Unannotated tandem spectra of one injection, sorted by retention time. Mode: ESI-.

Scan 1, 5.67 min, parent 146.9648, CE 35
{"x": [61.9871], "y": [100]}

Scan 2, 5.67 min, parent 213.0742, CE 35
{"x": [63.9612, 64.9690, 92.0493, 93.0527, 136.0429, 141.0005, 142.0042, 147.0999, 149.1155, 213.0780], "y": [10, 20, 3, 3, 2, 3, 5, 8, 12, 100]}

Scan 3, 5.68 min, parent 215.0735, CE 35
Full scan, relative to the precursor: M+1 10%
{"x": [65.9570, 66.9648, 93.0527, 138.0384, 142.9964, 143.9997, 144.0080, 147.0999, 149.1155, 215.0735], "y": [12, 21, 4, 3, 4, 4, 5, 8, 13, 100]}

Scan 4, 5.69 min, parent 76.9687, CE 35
{"x": [59.9661, 59.9841, 76.9688], "y": [4, 5, 100]}

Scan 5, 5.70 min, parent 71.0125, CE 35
{"x": [61.5999, 64.1450, 64.4310, 71.0126], "y": [2, 2, 2, 100]}

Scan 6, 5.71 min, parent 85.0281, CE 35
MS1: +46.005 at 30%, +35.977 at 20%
{"x": [68.9550, 85.0283], "y": [86, 100]}

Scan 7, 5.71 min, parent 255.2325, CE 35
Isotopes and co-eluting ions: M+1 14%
{"x": [255.2327], "y": [100]}

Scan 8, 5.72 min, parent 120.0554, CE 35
{"x": [61.9871, 65.0133, 65.9972, 72.9172, 72.9416, 72.9551, 79.0288, 120.0556], "y": [13, 3, 4, 2, 3, 2, 5, 100]}

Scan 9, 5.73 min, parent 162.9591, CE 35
{"x": [56.9945, 61.9871, 82.0398, 95.0602, 116.9197, 120.0555, 121.0508, 122.9665, 136.0505, 140.9772], "y": [89, 79, 28, 12, 14, 9, 100, 45, 26, 37]}

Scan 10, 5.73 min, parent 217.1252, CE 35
{"x": [82.0397, 102.0735, 124.8903, 126.9040, 130.0862, 141.9814, 145.0113, 170.8849, 173.0925, 187.1081], "y": [42, 41, 53, 85, 49, 40, 42, 38, 76, 100]}

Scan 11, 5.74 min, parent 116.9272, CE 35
{"x": [71.0489, 73.0282, 90.0084, 99.9245, 116.9273], "y": [1, 2, 4, 20, 100]}

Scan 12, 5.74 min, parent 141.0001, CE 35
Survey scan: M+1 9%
{"x": [63.9612, 66.9850, 74.9925, 79.8953, 93.0333, 117.0234, 119.9796, 141.0006], "y": [55, 9, 100, 8, 20, 7, 8, 45]}

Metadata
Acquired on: Q Exactive
Latitude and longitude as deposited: 48.15 N, 123.01 W
Time: 0 hours
Treatment: unamended control (no labelled homarine)
Material: marine particulate matter on filter
Setting: Puget Sound seawater, 8 m depth, summer
Method: HILIC negative mode DDA
Dataset: Homarine catabolism: Isotope-tracing metabolomics experiments for cruise RC104
Accession: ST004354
